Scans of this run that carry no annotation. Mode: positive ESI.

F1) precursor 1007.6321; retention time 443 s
dominant at m/z 482.3232.
minor at m/z 341.3050, 342.3067, 464.3144, 465.3169, 483.3278, 484.3286, 524.3683, 526.3104.
trace at m/z 421.2674.

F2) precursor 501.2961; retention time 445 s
dominant at m/z 461.2633.
minor at m/z 164.0074, 341.3035, 361.2672, 443.2522, 462.2698.
trace at m/z 146.0021, 308.9406, 359.2073, 477.2253.

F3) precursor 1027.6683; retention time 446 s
dominant at m/z 546.3494.
major at m/z 524.3698, 547.3537.
minor at m/z 104.1064, 507.3611, 520.5067, 525.3755, 548.3530, 549.2955, 550.3832.

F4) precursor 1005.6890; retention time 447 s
dominant at m/z 524.3713.
minor at m/z 104.1093, 482.3303, 525.3729, 526.3736, 546.3535.
trace at m/z 341.3033, 342.3048, 506.3564, 547.3545.

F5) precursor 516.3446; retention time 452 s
dominant at m/z 341.3044.
major at m/z 342.3075.
minor at m/z 79.0544, 91.0521, 97.0980, 98.9827, 154.0857, 184.0769, 267.2675, 344.3309.

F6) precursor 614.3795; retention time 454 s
dominant at m/z 138.0544, 204.0853, 264.2670, 520.5055.
major at m/z 168.0640, 186.0736, 521.5092.
minor at m/z 282.2790, 366.1393, 504.5090.

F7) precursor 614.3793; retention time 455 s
dominant at m/z 138.0548, 264.2657, 520.5017.
major at m/z 168.0653, 204.0872, 366.1371, 502.5049, 521.5108.
minor at m/z 126.0550, 282.2746.

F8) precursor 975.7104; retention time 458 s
dominant at m/z 508.3744, 510.3900.
major at m/z 509.3774.
minor at m/z 104.1071, 511.3948.
trace at m/z 184.0722, 466.3299, 467.3206, 510.2901, 512.3918.

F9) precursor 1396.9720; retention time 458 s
dominant at m/z 466.3279.
major at m/z 467.3289.
minor at m/z 931.6497, 932.6528, 933.6579.
trace at m/z 468.3398, 508.3716, 510.3863, 511.3890, 934.6454.

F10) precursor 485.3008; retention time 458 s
dominant at m/z 445.2677.
minor at m/z 176.9913, 195.0002, 283.1809, 295.3180, 341.3035, 342.3029, 427.2526, 446.2755, 479.2405.

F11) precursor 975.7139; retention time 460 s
dominant at m/z 508.3708, 510.3866.
major at m/z 511.3930.
minor at m/z 466.3283, 509.3832, 510.2952, 630.6205, 631.6038.
trace at m/z 512.3947, 532.3781.

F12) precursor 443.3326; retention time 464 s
dominant at m/z 165.0875.
major at m/z 181.1202, 443.3310.
minor at m/z 138.0732, 166.0909, 183.9933, 194.1200, 195.1406, 297.1991, 441.2352.

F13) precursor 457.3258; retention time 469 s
dominant at m/z 181.1221.
major at m/z 208.1312, 226.1420.
minor at m/z 109.1030, 162.1296, 163.1115, 182.1246, 206.1233, 209.1326, 214.0542.

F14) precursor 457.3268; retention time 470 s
dominant at m/z 181.1214, 208.1310.
major at m/z 150.1253, 226.1423.
minor at m/z 109.0988, 123.0822, 125.0602, 163.1115, 190.1258, 246.9875.

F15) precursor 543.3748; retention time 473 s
dominant at m/z 294.1664, 312.1819.
major at m/z 175.1316, 207.1381, 234.1497, 252.1572.
minor at m/z 117.0895, 157.1170, 295.1759, 505.3272.

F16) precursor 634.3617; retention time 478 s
dominant at m/z 634.3588.
major at m/z 260.1638, 574.3244.
minor at m/z 159.1141, 184.0690, 214.1597, 261.1659, 320.1870, 514.3148, 515.3114.

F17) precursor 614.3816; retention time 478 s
dominant at m/z 138.0550, 264.2687, 520.5081.
major at m/z 168.0651, 204.0856, 366.1386.
minor at m/z 186.0750, 265.2710, 502.4938, 521.5132.

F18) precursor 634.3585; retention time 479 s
dominant at m/z 634.3577.
major at m/z 260.1640, 278.1762, 575.3397.
minor at m/z 168.0645, 184.0750, 214.1638, 366.1454, 514.3004, 574.3306.

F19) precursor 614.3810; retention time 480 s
dominant at m/z 138.0550, 168.0651, 204.0853, 264.2673, 520.5063.
major at m/z 186.0764, 366.1379, 502.4952, 521.5126.
minor at m/z 126.0548.

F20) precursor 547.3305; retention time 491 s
dominant at m/z 375.1712.
major at m/z 376.1723.
minor at m/z 263.0450, 319.1089, 377.1910, 431.2344, 487.2956, 509.2753, 531.2690.
trace at m/z 376.2288.

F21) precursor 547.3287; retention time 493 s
dominant at m/z 375.1730.
major at m/z 319.1098, 376.1733, 431.2286.
minor at m/z 263.0445, 320.1161, 433.8049, 487.2915, 509.2778.
trace at m/z 121.1007.

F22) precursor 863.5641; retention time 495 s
dominant at m/z 603.5294, 605.5468.
major at m/z 184.0714, 606.5430.
minor at m/z 165.1569, 264.2633, 267.2630, 520.4790, 601.5220, 604.5483.

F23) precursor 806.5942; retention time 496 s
dominant at m/z 184.0724.
minor at m/z 146.9803, 185.0746, 361.2709, 389.3014, 605.5511, 749.5074, 803.6630.
trace at m/z 606.5500, 802.6588.

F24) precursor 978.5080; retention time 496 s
dominant at m/z 978.5002.
minor at m/z 230.1092, 318.2228, 336.2306, 430.2585, 485.2691, 562.3187, 583.5271, 725.3533, 828.5249.

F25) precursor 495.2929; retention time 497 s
dominant at m/z 173.1360, 322.3424, 495.2867.
major at m/z 185.0760, 185.0946, 435.2731.
minor at m/z 181.1240, 185.1425, 206.1195, 493.3566.

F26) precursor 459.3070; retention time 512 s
dominant at m/z 459.3053.
minor at m/z 457.3521.
trace at m/z 137.1061, 196.0713, 274.1831, 288.1403.

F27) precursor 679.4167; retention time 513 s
dominant at m/z 184.0734, 679.4175.
minor at m/z 185.0819, 325.2092, 607.3854, 663.4464, 677.4130.
trace at m/z 160.1246, 314.2758, 664.4449.

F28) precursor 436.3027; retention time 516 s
dominant at m/z 436.3011.
major at m/z 324.1797.
minor at m/z 93.0750, 189.1600, 212.0587, 245.2209, 252.1567, 253.1030, 324.3376, 325.1819.

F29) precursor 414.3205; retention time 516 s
dominant at m/z 102.0546, 172.0606.
minor at m/z 100.0374, 103.0603, 126.0620, 154.0445, 162.0755, 173.0629, 214.1789, 398.2715.

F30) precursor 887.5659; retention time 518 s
dominant at m/z 627.5339, 629.5514.
major at m/z 184.0729, 283.0160, 341.3069, 628.5359.
minor at m/z 267.2685, 342.3097, 630.5526, 631.5672.

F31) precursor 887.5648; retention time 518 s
dominant at m/z 184.0729, 627.5339.
major at m/z 628.5406, 629.5480.
minor at m/z 185.0794, 283.0146, 341.3036, 342.3031, 630.5498, 631.5705.

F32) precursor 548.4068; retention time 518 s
dominant at m/z 374.3750.
major at m/z 392.3850.
minor at m/z 98.9833, 121.1000, 155.0114, 184.0723, 375.3825, 393.3853, 396.4207, 545.3980.

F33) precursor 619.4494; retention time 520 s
dominant at m/z 104.1074.
major at m/z 87.0483, 108.0839, 117.0874, 137.1089, 175.1327, 291.2172, 367.2589, 558.3903, 617.4691.

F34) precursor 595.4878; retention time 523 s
dominant at m/z 104.1052, 184.0732.
major at m/z 124.9991, 595.4839.
minor at m/z 105.1115, 166.0602, 592.4621.
trace at m/z 104.1380, 241.1071, 318.1364.

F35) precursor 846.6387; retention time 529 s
dominant at m/z 184.0723.
minor at m/z 185.0785, 785.5431, 791.5915, 846.6299.
trace at m/z 146.9823, 787.5667, 788.5540, 789.5662, 844.6256.

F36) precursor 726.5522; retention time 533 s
dominant at m/z 542.4915, 666.4837.
major at m/z 337.2732, 339.2888, 361.2748, 363.2873, 543.4947, 667.4886.
minor at m/z 146.9812, 364.2607.

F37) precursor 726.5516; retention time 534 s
dominant at m/z 542.4889, 666.4821.
major at m/z 337.2734, 339.2879, 361.2727, 363.2878, 543.4935, 667.4841.
minor at m/z 184.0735, 726.5616.

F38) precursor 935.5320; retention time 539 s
dominant at m/z 935.5309.
major at m/z 184.0731.
minor at m/z 210.0963, 365.4364, 458.2837, 477.2514, 620.3526, 712.4558, 932.7282, 933.7383.

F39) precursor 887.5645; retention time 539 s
dominant at m/z 184.0730, 627.5368.
major at m/z 341.2972, 628.5332, 629.5444.
minor at m/z 185.0768, 283.0176, 387.2921, 625.5084, 884.7305.

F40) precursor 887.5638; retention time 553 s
dominant at m/z 184.0726.
major at m/z 627.5322.
minor at m/z 185.0754, 269.2267, 341.3091, 625.5131, 628.5396, 629.5435, 630.5562, 631.5696.

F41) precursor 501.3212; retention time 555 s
dominant at m/z 501.3178.
minor at m/z 105.0692, 109.1018, 119.0837, 167.1434, 169.0847, 178.1300, 359.2698, 361.2724, 457.2309.

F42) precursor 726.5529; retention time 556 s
dominant at m/z 337.2735, 339.2887, 542.4915, 666.4847.
major at m/z 184.0733, 361.2726, 363.2910, 543.4919, 667.4860.
minor at m/z 726.5571.

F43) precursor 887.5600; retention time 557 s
dominant at m/z 184.0750.
major at m/z 627.5338.
minor at m/z 283.0199, 341.3059, 342.3103, 625.5200, 628.5453, 629.5542, 883.7366, 885.7706.

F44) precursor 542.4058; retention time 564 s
dominant at m/z 183.0692, 184.0741, 240.1251, 258.1307, 370.2560, 482.3815.
major at m/z 137.0570, 165.0508, 256.2722, 501.3497.

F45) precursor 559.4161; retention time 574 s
dominant at m/z 177.0872.
major at m/z 193.1189.
minor at m/z 178.0892, 179.0670, 233.1862, 281.1672, 413.2843, 441.3175, 448.2639, 469.3418.

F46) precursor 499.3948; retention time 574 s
dominant at m/z 499.3957.
minor at m/z 91.0508, 120.9654, 138.0945, 184.0727, 195.1382, 223.0966, 393.4222.
trace at m/z 340.2935, 496.3855.

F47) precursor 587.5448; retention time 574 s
dominant at m/z 587.5438.
major at m/z 177.0865, 184.0709.
minor at m/z 114.0210, 124.9966, 221.1228, 265.1819, 281.1709, 309.2037, 529.3615.

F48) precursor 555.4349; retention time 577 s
dominant at m/z 236.1273.
major at m/z 181.1216.
minor at m/z 208.1315, 237.1316, 252.1250, 254.1409, 446.2505.
trace at m/z 164.1450, 209.1331, 234.1062.

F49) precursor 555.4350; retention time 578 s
dominant at m/z 236.1277.
major at m/z 181.1222.
minor at m/z 182.1269, 197.0802, 208.1342, 234.1116, 237.1289, 252.1228, 254.1410, 446.2482.

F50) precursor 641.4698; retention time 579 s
dominant at m/z 280.1523.
major at m/z 234.1511, 278.1379, 281.1353, 298.1649, 477.3180.
minor at m/z 223.1011, 235.1431, 260.1283, 262.1416.

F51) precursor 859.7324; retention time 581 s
dominant at m/z 184.0723.
minor at m/z 185.0769, 856.7133, 857.7177.
trace at m/z 146.9822, 186.0779, 799.5223, 855.6954, 859.7281.

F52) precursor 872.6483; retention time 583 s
dominant at m/z 184.0722.
minor at m/z 146.9808, 185.0753, 693.6078, 813.5719, 815.5917, 817.6044, 870.6285, 872.6417.
trace at m/z 814.5906.

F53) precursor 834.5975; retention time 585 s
dominant at m/z 184.0725.
major at m/z 492.4754.
minor at m/z 236.2350, 264.2680, 474.4627, 493.4786, 649.5151, 816.5823, 832.5799, 834.6058.

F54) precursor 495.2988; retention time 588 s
dominant at m/z 495.2951.
minor at m/z 184.0705, 189.0193, 204.1105, 210.1253, 306.2851, 377.3429.
trace at m/z 165.0836, 264.2795, 362.1948.

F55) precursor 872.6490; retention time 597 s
dominant at m/z 184.0718.
minor at m/z 817.6071, 872.6516.
trace at m/z 185.0758, 689.5851, 694.6484, 813.5698, 814.5892, 816.5929, 870.6176.

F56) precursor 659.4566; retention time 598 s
dominant at m/z 659.4585.
major at m/z 599.4377.
minor at m/z 184.0753, 251.1331, 381.2765, 445.2603, 465.3326, 487.3157, 488.3062, 657.4941.

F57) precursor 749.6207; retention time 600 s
dominant at m/z 184.0725.
minor at m/z 185.0762, 361.2718, 746.5991.
trace at m/z 186.0772, 362.2759, 392.2919, 605.5505, 611.5360, 747.6033.

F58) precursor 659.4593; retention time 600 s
dominant at m/z 659.4566.
minor at m/z 184.0712, 353.2079, 465.3364, 547.3424, 578.4647, 599.4396, 600.4413.
trace at m/z 223.1801, 274.1481.

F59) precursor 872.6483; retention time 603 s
dominant at m/z 184.0726.
minor at m/z 185.0763, 872.6510.
trace at m/z 534.4358, 560.4123, 665.5885, 813.5702, 815.5911, 817.6042, 842.5952.

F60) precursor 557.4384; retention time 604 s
dominant at m/z 557.4384.
trace at m/z 95.0823, 123.1173, 186.0964, 255.1107, 297.1691.

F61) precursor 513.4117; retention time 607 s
dominant at m/z 513.4113.
minor at m/z 256.2707, 277.2149.
trace at m/z 127.0689, 149.1369, 169.0894, 187.1012, 205.1667, 283.2615, 333.1751.

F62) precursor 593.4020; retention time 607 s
dominant at m/z 593.4012.
major at m/z 591.3845.
minor at m/z 104.1074, 184.0734, 193.0444, 211.0559, 213.0755, 369.1487, 481.2775, 534.3873.

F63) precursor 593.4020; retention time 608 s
dominant at m/z 593.4022.
minor at m/z 104.1070, 184.0721, 213.0767, 481.2754, 533.3884, 591.3848.
trace at m/z 86.0936, 167.0643, 254.1464.

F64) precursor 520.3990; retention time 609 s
dominant at m/z 250.1423.
major at m/z 296.1470, 520.3983.
minor at m/z 190.1216, 191.1072, 232.1301, 251.1417, 278.1376, 326.2882, 408.2745.

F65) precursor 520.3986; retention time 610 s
dominant at m/z 250.1441.
major at m/z 296.1505, 520.3972.
minor at m/z 191.1080, 209.1181, 232.1337, 237.1153, 251.1466, 278.1379, 408.2712.

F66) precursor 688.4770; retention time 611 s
dominant at m/z 184.0723.
major at m/z 688.4781.
minor at m/z 223.0932, 251.0903, 308.1517, 309.1521, 524.2709, 549.4891, 576.3512, 686.4460.

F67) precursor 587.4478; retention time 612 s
dominant at m/z 177.0882.
major at m/z 193.1183, 337.2343, 441.3151.
minor at m/z 147.0442, 211.0627, 213.0730, 281.1699, 309.2025, 469.3484.

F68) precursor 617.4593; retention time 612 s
dominant at m/z 177.0884.
major at m/z 193.1191, 309.2032.
minor at m/z 265.1773, 337.2326, 338.2272, 345.2146, 346.2109, 391.2229, 615.4757.

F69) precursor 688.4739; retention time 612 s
dominant at m/z 184.0718.
major at m/z 688.4776.
minor at m/z 251.0878, 290.1388, 337.2748, 549.4854, 576.3579, 628.4634, 629.4535, 686.4564.

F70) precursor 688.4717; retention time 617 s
dominant at m/z 688.4720.
major at m/z 184.0728.
minor at m/z 184.1055, 251.0906, 308.1545, 309.1571, 628.4489, 686.4556.
trace at m/z 181.1196, 305.1717.

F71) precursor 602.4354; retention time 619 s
dominant at m/z 602.4364.
major at m/z 488.3022.
minor at m/z 236.1193, 311.1468, 311.1869, 433.2665, 490.3196, 545.3624, 560.4673, 600.4277.

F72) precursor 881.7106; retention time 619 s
dominant at m/z 184.0713.
minor at m/z 878.6869, 879.7000.
trace at m/z 152.1514, 185.0760, 267.9982, 305.9816, 695.6359, 821.6496, 877.7282.

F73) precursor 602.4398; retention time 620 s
dominant at m/z 602.4406.
major at m/z 490.3080.
minor at m/z 322.1657, 452.3347, 488.2968, 489.2955, 491.3317, 491.4727, 600.4217.
trace at m/z 301.1530.

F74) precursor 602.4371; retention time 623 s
dominant at m/z 602.4332.
minor at m/z 165.0931, 278.1345, 490.3168, 491.3131, 491.3513, 600.4189.
trace at m/z 195.0681, 237.1333, 269.0988.

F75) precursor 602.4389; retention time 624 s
dominant at m/z 602.4371.
minor at m/z 99.0437, 177.0902, 223.0957, 237.0729, 255.1686, 490.3208, 491.3242, 560.4528, 600.4169.

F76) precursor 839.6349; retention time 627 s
dominant at m/z 184.0726.
minor at m/z 185.0803, 653.5302, 653.5748, 719.5945, 836.6184, 837.6275, 839.6371.
trace at m/z 505.3528, 779.6129.

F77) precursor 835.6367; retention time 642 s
dominant at m/z 184.0707.
minor at m/z 361.2672, 389.2991, 473.3551, 654.5417, 693.6155, 694.7001, 777.5297, 833.6468.
trace at m/z 129.0691.

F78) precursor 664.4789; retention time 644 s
dominant at m/z 552.3544, 664.4774.
minor at m/z 184.1638, 324.2247, 334.2031, 397.2397, 440.2339, 492.3329, 550.4036, 553.3340.

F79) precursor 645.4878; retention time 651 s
dominant at m/z 177.0876.
major at m/z 193.1169, 337.2363.
minor at m/z 178.0892, 209.1457, 309.2021, 310.2050, 425.3160, 469.3552, 643.5586.

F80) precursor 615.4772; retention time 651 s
dominant at m/z 177.0880, 193.1184.
major at m/z 337.2340, 469.3486.
minor at m/z 178.0895, 221.1109, 265.1770, 309.2081, 338.2383, 498.3816.

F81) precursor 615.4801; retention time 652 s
dominant at m/z 177.0882.
major at m/z 193.1191, 337.2352.
minor at m/z 178.0928, 194.1210, 309.2039, 325.2334, 469.3551, 497.3741.
trace at m/z 237.1540.

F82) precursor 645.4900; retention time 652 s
dominant at m/z 177.0868.
major at m/z 193.1170, 337.2327.
minor at m/z 190.1258, 237.1455, 265.1783, 266.1805, 309.2037, 338.2408, 469.3414.

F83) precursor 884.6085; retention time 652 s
dominant at m/z 884.6050.
major at m/z 184.0757.
trace at m/z 124.9954, 185.0781, 245.0214, 881.6069.

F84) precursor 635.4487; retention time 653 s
dominant at m/z 635.4468.
major at m/z 633.4332.
minor at m/z 213.1068, 309.3021, 359.2449, 369.3778, 409.1836, 523.3372, 616.4535, 633.4864.

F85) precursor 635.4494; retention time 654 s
dominant at m/z 635.4504.
major at m/z 633.4362.
minor at m/z 184.0655, 184.0970, 247.2007, 266.2831, 268.2996, 523.3184, 524.3379, 619.6526.

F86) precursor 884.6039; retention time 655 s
dominant at m/z 884.6025.
major at m/z 184.0712.
minor at m/z 247.2458, 350.1204, 448.2261, 782.5810.
trace at m/z 185.0735, 269.2279, 639.4463.

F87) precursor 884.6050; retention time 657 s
dominant at m/z 884.6025.
minor at m/z 184.0734, 207.9958, 305.9877, 505.3378.
trace at m/z 365.1621, 881.4688.

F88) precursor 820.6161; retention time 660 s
dominant at m/z 184.0727.
minor at m/z 759.5261, 818.6086, 820.6097.
trace at m/z 146.9812, 283.1216, 760.5319, 761.5422, 763.5804, 765.5767.

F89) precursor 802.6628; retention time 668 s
dominant at m/z 184.0721.
minor at m/z 146.9816, 185.0739, 623.4945, 802.6685.
trace at m/z 186.0789, 747.4947, 798.6260, 800.5525, 800.6460.

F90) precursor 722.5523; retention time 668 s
dominant at m/z 184.0732, 722.5510.
minor at m/z 185.0769, 720.5909.
trace at m/z 164.0080, 182.0195, 337.2737, 361.2740, 390.2790, 540.4759.

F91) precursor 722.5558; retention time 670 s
dominant at m/z 184.0737, 722.5530.
minor at m/z 185.0777, 720.5839.
trace at m/z 86.0956, 164.0060, 337.2747, 361.2747, 679.4622, 681.4825.

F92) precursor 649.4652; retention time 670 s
dominant at m/z 649.4686.
major at m/z 264.2697.
minor at m/z 213.0769, 262.2536, 265.2756, 282.2856, 537.3412, 538.3309, 628.6094, 647.4500.

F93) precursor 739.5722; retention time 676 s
dominant at m/z 184.0741, 737.4778.
minor at m/z 185.0773, 308.1524, 309.1539, 361.2745, 681.4951, 682.4904, 683.4849, 739.5684.

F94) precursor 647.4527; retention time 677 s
dominant at m/z 647.4528.
major at m/z 264.2682, 628.6021.
minor at m/z 213.0745, 252.2794, 262.2523, 265.2743, 535.3262, 610.6116, 629.5974.

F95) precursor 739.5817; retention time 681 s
dominant at m/z 184.0740, 308.1488.
minor at m/z 146.9809, 185.0763, 186.0760, 251.0899, 309.1567, 361.2794, 683.5007, 737.4807.

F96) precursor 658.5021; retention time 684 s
dominant at m/z 656.4847, 658.5013.
minor at m/z 168.1387, 322.1272, 374.2367, 467.3380, 544.3519, 544.4804, 546.3756, 549.3448.

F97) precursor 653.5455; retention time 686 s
dominant at m/z 264.1180.
major at m/z 262.1071, 280.1157, 282.1318, 544.3533.
minor at m/z 190.1236, 192.1327, 265.1240, 283.1353, 546.3674.

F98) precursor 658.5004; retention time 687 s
dominant at m/z 658.5013.
minor at m/z 544.3625, 546.3715, 547.3783, 656.4816.
trace at m/z 227.0996, 264.1233, 370.2357, 432.2410, 545.3776.

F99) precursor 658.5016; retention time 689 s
dominant at m/z 658.4998.
minor at m/z 546.3724.
trace at m/z 177.0913, 227.0913, 322.1259, 434.2560, 544.3737, 547.3845, 656.4855, 656.6328.

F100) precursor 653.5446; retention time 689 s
dominant at m/z 264.1222.
minor at m/z 165.1299, 190.1212, 192.1352, 236.1241, 265.1324, 282.1321, 284.3123, 299.3060, 317.2096.

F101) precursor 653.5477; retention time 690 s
dominant at m/z 264.1228.
major at m/z 265.1284.
minor at m/z 163.1132, 190.1205, 191.1264, 192.1381, 236.1319, 282.1376, 283.1342, 631.4244.

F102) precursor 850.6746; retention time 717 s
dominant at m/z 184.0730.
minor at m/z 146.9826, 789.5847, 791.5964, 848.6796, 850.6628.
trace at m/z 184.1180, 359.0423, 643.5975, 792.6007.

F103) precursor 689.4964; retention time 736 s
dominant at m/z 689.4948.
minor at m/z 184.0730, 577.3687, 578.3682.
trace at m/z 121.1060, 250.2591, 297.1226, 465.2474, 467.2772, 686.5944.

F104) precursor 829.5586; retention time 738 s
dominant at m/z 184.0720.
major at m/z 826.6700, 827.6761.
minor at m/z 185.0818, 769.4954, 770.4850, 772.6422, 826.5848, 827.5737, 829.5507.

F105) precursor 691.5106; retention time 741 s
dominant at m/z 691.5112.
major at m/z 689.4951.
minor at m/z 184.0730, 577.3718, 579.3915.
trace at m/z 365.2637, 421.2503, 467.2632, 522.2972, 578.3680.

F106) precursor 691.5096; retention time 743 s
dominant at m/z 691.5067.
minor at m/z 579.3790, 689.4969.
trace at m/z 184.0741, 327.2557, 467.2588, 577.3863, 578.3718, 580.3864, 581.3873.

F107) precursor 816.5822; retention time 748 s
dominant at m/z 184.0734.
minor at m/z 146.9827, 185.0744, 611.4741, 756.5046, 757.5171, 761.5401, 812.6115, 813.6137, 814.5704.

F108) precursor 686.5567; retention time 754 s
dominant at m/z 241.0693, 577.3679.
major at m/z 111.0821, 149.0634, 195.0667, 239.0540, 240.0571, 295.1167, 325.2787, 578.3694.

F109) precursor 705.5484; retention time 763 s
dominant at m/z 184.0723.
major at m/z 339.2853.
minor at m/z 286.1460, 304.1507, 304.1785, 322.1663, 340.2986, 350.1594, 351.1634, 434.2922.

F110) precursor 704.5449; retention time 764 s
dominant at m/z 184.0716.
major at m/z 339.2874, 704.5410.
minor at m/z 245.1133, 304.1542, 322.1597, 337.2712, 350.1578, 434.2908, 462.2771.

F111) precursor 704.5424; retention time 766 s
dominant at m/z 184.0729.
major at m/z 322.1618.
minor at m/z 276.1572, 286.1432, 304.1556, 338.2769, 339.2877, 350.1558, 434.2875, 462.2807.

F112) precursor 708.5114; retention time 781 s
dominant at m/z 551.3276, 607.3895, 663.4540.
major at m/z 184.0711, 495.2637, 552.3336, 608.3969, 664.4556.
minor at m/z 496.2677, 665.4624.

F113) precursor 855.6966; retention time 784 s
dominant at m/z 184.0733.
minor at m/z 185.0732, 192.1054, 204.1852, 671.5037, 784.5740, 792.6213, 797.4922, 852.6754, 853.6708.

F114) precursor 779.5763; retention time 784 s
dominant at m/z 184.0726.
major at m/z 389.3036.
minor at m/z 337.2728, 387.2881, 597.4908, 599.4998, 639.5685, 721.4789, 723.4904, 776.5577.

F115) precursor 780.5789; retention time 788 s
dominant at m/z 184.0722.
minor at m/z 146.9820, 337.2726, 361.2733, 389.3030, 390.3062, 597.4821, 599.4910, 723.4930.
trace at m/z 721.4819.

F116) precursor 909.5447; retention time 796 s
dominant at m/z 283.0165.
major at m/z 184.0718, 909.5427.
minor at m/z 284.0201, 627.5347, 628.5363, 629.5566, 649.5156, 650.5293, 907.5414.

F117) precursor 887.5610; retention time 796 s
dominant at m/z 283.0186, 627.5406.
major at m/z 184.0721, 341.3056, 628.5369, 629.5483.
minor at m/z 625.5107, 626.5205, 631.5607, 885.5468.

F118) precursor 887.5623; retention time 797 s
dominant at m/z 627.5366.
major at m/z 184.0734, 283.0186, 341.3038, 628.5341, 629.5450.
minor at m/z 342.3145, 630.5543, 885.5517, 887.5623.

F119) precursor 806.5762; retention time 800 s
dominant at m/z 184.0734.
minor at m/z 185.0765, 361.2737, 603.5328, 605.5385, 625.5109, 749.5134.
trace at m/z 339.2891, 363.3029, 623.4983.

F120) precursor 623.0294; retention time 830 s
dominant at m/z 623.0371.
major at m/z 540.0014.
minor at m/z 86.0964, 136.0730, 264.9273, 348.8271, 416.8281, 467.3733, 477.9805, 479.9816.

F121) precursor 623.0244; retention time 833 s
dominant at m/z 433.2824, 539.9995, 558.0172.
major at m/z 290.0267, 415.4510, 415.9932, 418.4645, 476.9864, 479.0530, 494.8354.

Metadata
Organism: Homo sapiens
Mass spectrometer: maXis
Method: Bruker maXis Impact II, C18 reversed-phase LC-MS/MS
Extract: ethyl acetate and methanol
Material: sputum
Clinical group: cystic fibrosis
Project: Longitudinal CF Sputum Samples
